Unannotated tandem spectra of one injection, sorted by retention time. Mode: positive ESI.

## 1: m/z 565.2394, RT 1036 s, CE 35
188.1428	50
205.1389	100
471.9337	1
543.1773	3
546.5054	3
547.1779	9
552.6451	2

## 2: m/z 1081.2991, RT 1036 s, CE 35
526.4462	25
781.5136	18
784.6852	20
810.9340	96
817.4198	41
872.5430	59
879.6415	65
897.6320	26
996.7781	29
1010.6472	100

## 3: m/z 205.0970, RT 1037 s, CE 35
188.0081	100

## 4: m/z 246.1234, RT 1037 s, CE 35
201.2581	12
203.0390	27
204.1544	58
204.9569	100
218.1030	20
219.1530	10
222.9624	28
225.2074	10
228.2231	15
236.8588	11

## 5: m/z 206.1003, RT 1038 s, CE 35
189.0244	100

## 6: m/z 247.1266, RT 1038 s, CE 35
189.0603	33
201.0311	82
203.0191	71
205.9377	93
206.8049	42
217.9644	92
219.0320	51
223.9654	30
229.1534	100
237.8917	74

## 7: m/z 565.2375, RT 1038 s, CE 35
188.1194	58
205.1015	100
462.7982	4
471.8928	3
528.3173	2
537.0545	3
542.9655	4
546.5407	4
547.2324	9
549.6342	3

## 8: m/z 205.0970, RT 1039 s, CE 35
188.0865	100

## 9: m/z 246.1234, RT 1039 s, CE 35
201.9583	10
202.8781	13
204.0159	34
204.9643	100
207.0990	7
209.1267	7
218.1270	11
222.9378	14
225.0753	9
228.1891	28

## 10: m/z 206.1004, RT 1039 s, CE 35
189.0749	100

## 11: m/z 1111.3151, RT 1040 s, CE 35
787.0814	23
810.3995	37
993.4741	28
1019.2322	37
1035.8816	74
1052.8785	100
1053.5601	22
1092.4814	16
1093.7032	57

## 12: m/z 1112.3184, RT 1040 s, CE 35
607.3799	29
626.2115	17
781.5721	22
788.4081	12
838.0627	92
949.3092	9
949.9546	54
982.5044	12
1007.9507	100

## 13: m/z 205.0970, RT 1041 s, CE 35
188.0848	100

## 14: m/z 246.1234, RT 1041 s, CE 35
176.1537	14
200.1288	15
202.0691	8
203.0352	12
204.0415	36
205.0124	100
206.8735	13
218.1982	15
222.8739	19
228.1780	14

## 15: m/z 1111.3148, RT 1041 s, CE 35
311.3754	12
364.7855	36
837.5017	31
842.3093	29
882.6473	100
970.7317	37
1052.8650	68
1053.7229	42
1083.6377	16
1086.1715	81

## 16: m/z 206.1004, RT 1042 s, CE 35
189.0040	100

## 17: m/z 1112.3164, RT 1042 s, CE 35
667.2090	34
782.3822	37
787.9771	90
1053.5256	76
1058.9155	100

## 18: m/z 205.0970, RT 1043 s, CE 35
188.0739	100

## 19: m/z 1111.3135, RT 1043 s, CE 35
394.8117	12
513.1752	67
796.5182	43
963.2754	6
1024.5835	100
1052.5430	64
1083.5322	18

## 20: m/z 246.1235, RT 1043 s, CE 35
200.2226	10
202.0026	11
203.9676	31
204.9494	100
206.9211	16
218.0904	7
222.9358	27
225.0197	7
227.8668	8
236.9105	17

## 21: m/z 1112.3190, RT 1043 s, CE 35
363.4235	22
443.5054	37
555.6204	100
586.2247	45
601.3264	78
626.0847	79
722.9077	95
919.3899	95
1053.3768	55
1093.8397	38

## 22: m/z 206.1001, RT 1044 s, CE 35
160.0311	2
188.0975	4
189.0718	100

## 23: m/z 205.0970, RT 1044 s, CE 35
188.0753	100

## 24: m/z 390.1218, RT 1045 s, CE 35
181.0895	3
269.0000	100

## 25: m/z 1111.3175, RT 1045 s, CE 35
589.3162	13
850.5397	5
910.1821	11
982.6382	21
996.6415	15
1052.5978	100
1053.7915	46
1064.7405	25
1067.5042	14
1092.2854	27

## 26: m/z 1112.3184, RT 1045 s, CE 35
542.0330	35
788.0758	40
828.7738	45
863.2478	100
949.6257	70
1053.8123	20

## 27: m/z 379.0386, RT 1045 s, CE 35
310.0073	34
310.9846	100

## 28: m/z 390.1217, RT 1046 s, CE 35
181.1942	3
269.0341	100

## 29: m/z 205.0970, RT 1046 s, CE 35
188.0719	100

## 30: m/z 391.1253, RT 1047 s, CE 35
149.0640	7
167.1599	1
269.0633	31
270.0449	100
373.0305	2

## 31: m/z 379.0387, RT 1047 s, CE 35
309.9961	34
311.0701	100
333.0166	1
360.2110	1

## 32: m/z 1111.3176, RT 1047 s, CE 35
1052.0264	24
1052.7339	100
1054.1786	27
1079.1086	20
1093.9750	5

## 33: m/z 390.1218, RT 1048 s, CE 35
181.1193	4
269.0310	100

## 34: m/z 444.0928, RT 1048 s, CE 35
179.0144	1
217.0938	1
219.0867	20
251.1370	6
314.9235	20
330.1379	1
348.0341	100
369.0752	2
380.0371	44

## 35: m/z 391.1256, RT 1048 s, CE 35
149.1066	6
166.9447	1
181.1307	2
182.1629	4
269.1374	42
270.0302	100
279.0468	1
373.2903	1

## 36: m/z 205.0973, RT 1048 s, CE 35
188.0446	100

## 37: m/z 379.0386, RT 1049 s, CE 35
309.9809	33
311.0284	100

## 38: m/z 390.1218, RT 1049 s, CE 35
181.0925	3
269.0476	100

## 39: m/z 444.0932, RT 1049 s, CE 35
202.0007	1
219.1238	17
251.1399	6
314.9624	18
330.0864	1
348.0627	100
368.9578	2
380.0538	41

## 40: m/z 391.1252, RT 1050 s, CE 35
149.0033	7
167.1045	1
181.1679	3
182.1762	2
229.1459	3
269.1101	42
270.0573	100
373.0128	1

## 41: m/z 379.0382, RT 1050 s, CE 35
309.9464	34
310.9542	100

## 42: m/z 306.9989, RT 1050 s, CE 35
130.0544	7
167.1176	1
185.0869	1
191.0905	2
261.1180	5
265.8453	100
283.2704	5
283.9366	3
288.2706	2
289.1972	6

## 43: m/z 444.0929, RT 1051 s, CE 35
217.0818	1
219.1211	17
251.1513	4
314.9430	13
348.1120	100
380.0327	36

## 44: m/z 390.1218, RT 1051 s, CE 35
181.1966	4
269.0479	100

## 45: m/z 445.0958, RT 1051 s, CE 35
219.1024	29
220.0611	15
251.0209	9
252.0475	4
314.9058	29
315.9703	19
348.0822	80
349.1949	100
380.0667	52
381.0715	51

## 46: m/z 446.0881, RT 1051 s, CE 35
219.0973	29
221.1686	12
315.9917	13
316.9958	26
348.0933	100
349.1515	46
350.1082	68
380.0543	26
381.1201	31
382.1579	50

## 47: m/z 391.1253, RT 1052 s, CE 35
149.0999	12
167.0595	3
181.1001	2
182.1159	3
229.2143	7
269.0422	38
270.0727	100
278.9906	2
301.1534	1
373.0929	3

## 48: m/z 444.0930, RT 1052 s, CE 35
219.0875	15
250.9999	4
314.8448	14
348.1818	100
380.1252	30

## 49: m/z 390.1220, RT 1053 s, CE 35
181.1611	2
269.0239	100
372.0138	1

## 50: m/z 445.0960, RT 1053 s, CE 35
219.0545	28
220.0511	16
251.0646	6
252.1287	5
314.9047	30
315.9661	16
348.1320	72
349.1205	100
380.0516	47
381.0531	53

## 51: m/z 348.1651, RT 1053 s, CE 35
151.1587	100
168.9386	74
179.0218	17
219.0724	40
235.1417	13
265.1377	11
277.0428	60
294.9969	80
330.3339	19
331.0488	76

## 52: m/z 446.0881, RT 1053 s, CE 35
219.0676	32
221.0636	13
315.9634	14
316.9482	30
348.1165	100
349.1803	47
350.2065	76
380.0780	20
381.1373	28
382.0600	50

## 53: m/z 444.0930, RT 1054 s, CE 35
219.1098	16
251.0656	3
314.9070	15
330.2066	1
348.0514	100
369.1075	1
380.0860	31

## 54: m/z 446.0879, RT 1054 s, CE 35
219.0681	22
221.1832	12
316.1328	18
316.9786	21
348.0826	100
349.1005	70
350.0848	73
380.0839	17
381.0585	27
382.0599	46

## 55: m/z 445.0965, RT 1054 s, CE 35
219.0686	32
220.1512	17
251.0244	8
314.9020	32
316.0326	19
348.1254	72
349.1408	100
355.1981	5
380.0659	42
381.0864	54

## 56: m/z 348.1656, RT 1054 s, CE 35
151.0905	100
168.9547	67
179.0122	22
219.1554	43
235.0811	12
265.0484	13
277.0605	56
295.0474	89
313.1450	12
330.8362	80

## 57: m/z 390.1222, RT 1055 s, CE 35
181.1319	4
269.0121	100
308.1855	2
372.0854	11

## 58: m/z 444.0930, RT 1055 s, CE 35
179.0894	1
219.1655	16
251.0258	4
314.8869	14
348.1096	100
369.1849	1
380.0710	29

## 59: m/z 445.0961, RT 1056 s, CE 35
219.0229	28
220.1516	13
251.0709	7
314.9411	30
315.9595	16
348.1259	70
349.2215	100
355.2293	4
380.0865	41
381.1425	43

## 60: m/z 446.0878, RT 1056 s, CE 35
219.0365	26
221.0568	10
315.9721	14
317.0224	30
348.1309	100
349.1716	51
350.1539	72
380.1664	22
381.1825	26
382.1022	40

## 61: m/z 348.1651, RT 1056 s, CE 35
116.1045	7
136.1122	8
162.1077	27
170.1936	30
179.1321	61
202.0316	25
219.0573	100
273.0823	23
295.1317	7
330.0950	23

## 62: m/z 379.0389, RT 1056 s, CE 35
181.1387	3
182.1237	1
199.0775	18
200.1568	7
309.9619	40
310.9616	100
360.1834	1

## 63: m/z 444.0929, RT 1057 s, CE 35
219.1797	16
251.1071	4
314.9329	14
348.0956	100
368.9508	1
380.1423	22

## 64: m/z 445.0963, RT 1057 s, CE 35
219.0302	21
220.1386	15
252.1372	6
314.8907	22
315.9347	20
348.1909	53
349.1279	100
380.0579	29
381.0357	52
399.2018	8

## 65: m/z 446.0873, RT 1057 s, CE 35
219.0707	26
221.0761	11
316.0549	12
317.0053	23
348.0850	100
349.0717	46
350.0731	70
380.0358	16
381.0455	21
382.0380	37

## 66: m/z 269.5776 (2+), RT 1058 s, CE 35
181.0747	100
223.2004	13
225.1346	58
227.1432	14
229.1406	23
241.0412	19
242.0989	30
251.1371	55
252.0421	30
252.9996	25

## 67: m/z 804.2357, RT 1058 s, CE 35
230.1879	12
642.1444	11
672.6331	27
673.7093	20
674.9975	11
681.4306	17
690.9097	16
729.6415	100
730.5059	51
781.1246	19

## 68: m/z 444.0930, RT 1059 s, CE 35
219.0856	11
251.0313	2
314.8785	9
348.1138	100
380.0889	16

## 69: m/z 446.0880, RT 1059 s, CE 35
219.0573	17
221.1610	6
315.9974	6
317.0128	15
348.1168	100
349.1741	34
350.1755	67
380.1220	10
381.1227	12
382.0949	21

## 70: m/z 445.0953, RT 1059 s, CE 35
219.0759	24
220.1697	16
251.1527	5
314.9180	25
315.8839	17
348.0720	52
349.2025	100
380.0871	29
381.1588	41
399.1076	11

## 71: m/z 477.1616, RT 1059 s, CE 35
213.1556	29
237.1085	57
247.0269	37
261.1274	27
279.1268	86
296.9280	23
306.2630	24
423.0652	67
441.0244	100
458.9990	58

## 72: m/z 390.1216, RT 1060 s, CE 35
269.0664	6
372.1252	100

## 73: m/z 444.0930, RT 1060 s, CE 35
219.0891	7
251.0731	1
314.9745	5
330.1216	1
348.0706	100
380.0984	8

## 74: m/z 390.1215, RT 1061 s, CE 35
269.0243	3
372.0008	100

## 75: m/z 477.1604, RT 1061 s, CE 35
195.0412	19
213.2179	30
237.1578	77
247.0261	45
261.0291	38
279.0460	81
306.1127	19
423.1304	61
441.0881	100
459.0169	43

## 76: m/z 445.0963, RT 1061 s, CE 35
219.0838	10
220.0867	8
252.1088	2
314.8299	5
315.8784	8
348.1620	28
349.0865	100
380.0954	5
381.1159	15
399.2090	5

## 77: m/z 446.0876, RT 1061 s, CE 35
219.1825	9
221.1393	4
316.1933	3
317.0573	6
348.0804	100
349.2290	28
350.1123	66
380.0474	4
381.1220	3
382.0663	8

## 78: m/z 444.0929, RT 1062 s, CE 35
219.1362	5
314.9720	3
348.1221	100
380.1601	5

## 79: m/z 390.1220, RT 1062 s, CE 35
269.0448	1
372.0490	100

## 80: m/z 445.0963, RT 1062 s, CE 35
218.9980	8
220.0558	10
314.9962	7
315.9794	4
348.1299	39
349.1302	100
380.0590	8
381.1012	9
399.0828	5
429.0188	4

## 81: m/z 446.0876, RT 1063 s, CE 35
219.1577	8
220.1308	2
221.1229	3
316.9686	4
348.0629	100
349.1186	27
350.0984	67
379.9904	3
381.0347	3
382.0673	3

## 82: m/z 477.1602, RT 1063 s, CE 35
213.1956	32
237.0915	63
247.1171	29
261.0760	27
279.1822	100
297.0919	26
306.1205	27
423.0125	62
441.0065	72
459.0479	69

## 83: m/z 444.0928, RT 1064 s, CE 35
219.1366	4
315.0225	1
348.0631	100
380.0721	2

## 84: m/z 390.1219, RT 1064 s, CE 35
372.0371	100

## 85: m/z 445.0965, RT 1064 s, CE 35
219.2011	10
220.2465	4
251.2025	2
314.9342	8
316.0067	2
348.1443	89
349.1212	100
380.0727	10
381.1173	8
399.1407	3

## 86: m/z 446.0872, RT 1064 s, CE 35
219.0045	5
317.0960	5
330.0710	4
348.1273	100
349.1418	36
350.1721	74
380.0531	4
381.2578	4
382.2024	8
428.0331	5

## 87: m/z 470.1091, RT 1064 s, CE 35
177.0058	8
211.1106	6
251.1199	64
283.0817	2
306.2155	7
340.9248	57
380.0579	100
394.9722	6
412.1216	3
451.9819	3

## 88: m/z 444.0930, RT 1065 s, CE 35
219.1083	4
314.8911	1
348.0855	100
380.0102	2

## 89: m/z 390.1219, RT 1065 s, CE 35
372.0473	100

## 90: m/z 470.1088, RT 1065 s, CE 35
177.1355	6
211.0745	5
251.1346	59
306.0422	11
339.1946	3
340.9961	49
380.0978	100
395.0188	5
412.0938	3
452.0370	3

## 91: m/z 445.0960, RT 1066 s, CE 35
219.1959	5
220.1098	6
315.2849	2
315.9792	3
348.0865	17
349.1297	100
381.1133	10
399.1592	2
409.2384	2
428.9389	6

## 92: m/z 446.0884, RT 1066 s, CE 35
219.0551	7
346.1541	8
348.1205	100
349.1858	17
350.1562	81
380.0902	8
381.9568	8
427.3728	9
428.1513	9
430.1017	19

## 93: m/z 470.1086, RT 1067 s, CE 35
177.1542	8
211.0813	5
251.0941	62
306.1226	10
339.1565	4
340.9308	57
380.0475	100
395.0753	7
412.1126	3
452.0338	3

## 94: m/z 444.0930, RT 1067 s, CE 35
219.2068	3
348.0905	100
380.0612	2

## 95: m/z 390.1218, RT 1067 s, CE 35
372.0576	100

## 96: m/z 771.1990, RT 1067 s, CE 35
287.1215	29
449.2448	2
463.0817	100
595.0143	3
609.0599	8
624.8425	29
625.5321	2
689.3326	2
735.4193	1
753.1342	3

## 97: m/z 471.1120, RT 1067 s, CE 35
177.0020	6
251.0891	36
252.0996	39
306.1024	7
307.0631	9
341.1305	27
341.9888	47
380.1881	35
381.1166	100
395.9802	8

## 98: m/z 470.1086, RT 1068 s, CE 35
177.0828	8
211.1201	5
251.0394	56
306.1664	8
339.0703	5
340.9046	51
380.1585	100
395.0160	5
412.2010	3
452.0831	3

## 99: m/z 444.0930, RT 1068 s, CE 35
219.1225	5
315.0518	4
348.1102	100
380.0742	5

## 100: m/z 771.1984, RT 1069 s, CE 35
287.1211	22
396.9965	1
433.2657	2
463.1603	100
594.6802	1
608.8913	3
624.9100	27
752.1865	1

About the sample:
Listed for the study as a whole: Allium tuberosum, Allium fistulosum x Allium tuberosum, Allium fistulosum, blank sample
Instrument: LTQ-FT (Thermo Fisher Scientific)
Sample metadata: tissue: leaf; organism: Allium fistulosum x Allium tuberosum; cultivar: Nakamidori
Dataset: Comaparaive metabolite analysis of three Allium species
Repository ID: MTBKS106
